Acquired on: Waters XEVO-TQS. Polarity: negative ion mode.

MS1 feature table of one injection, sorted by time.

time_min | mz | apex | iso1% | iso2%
7.65 | 313.573 | 1.5e6 | - | -
7.68 | 210.845 | 1.7e6 | - | -
7.68 | 262.625 | 1.6e6 | - | -
7.68 | 551.544 | 1.5e6 | - | -
7.68 | 551.608 | 1.2e6 | - | -
7.71 | 313.765 | 1.5e6 | - | -
7.75 | 370.026 | 1.4e6 | - | -
7.75 | 263.073 | 1.4e6 | - | -
7.78 | 170.586 | 1.7e6 | - | -
7.78 | 96.532 | 1.6e6 | - | -
7.78 | 140.887 | 1.4e6 | - | -
7.78 | 274.402 | 1.3e6 | - | -
7.82 | 274.914 | 1.6e6 | - | -
7.82 | 373.418 | 1.5e6 | - | -
7.85 | 373.482 | 1.8e6 | - | -
7.85 | 170.650 | 1.6e6 | - | -
7.85 | 510.709 | 1.3e6 | - | -
7.85 | 552.632 | 1.3e6 | - | -
7.88 | 96.724 | 1.8e6 | - | -
7.88 | 628.158 | 1.6e6 | - | -
7.92 | 510.517 | 1.7e6 | - | -
7.92 | 628.222 | 1.7e6 | - | -
7.92 | 628.094 | 1.3e6 | - | -
7.95 | 551.352 | 1.6e6 | - | -
7.95 | 95.700 | 1.1e6 | - | -
7.95 | 274.274 | 9.8e5 | - | -
7.99 | 175.258 | 1.8e6 | - | -
7.99 | 552.248 | 1.8e6 | - | -
7.99 | 141.079 | 1.5e6 | - | -
7.99 | 98.708 | 1.1e6 | - | -
8.02 | 552.376 | 1.6e6 | - | -
8.02 | 288.419 | 1.6e6 | - | -
8.05 | 262.625 | 1.3e6 | - | -
8.09 | 370.026 | 1.9e6 | - | -
8.09 | 140.951 | 1.8e6 | - | -
8.09 | 210.717 | 1.7e6 | - | -
8.09 | 140.759 | 1.3e6 | - | -
8.12 | 431.855 | 1.9e6 | - | -
8.12 | 141.143 | 1.3e6 | - | -
8.16 | 263.009 | 1.9e6 | - | -
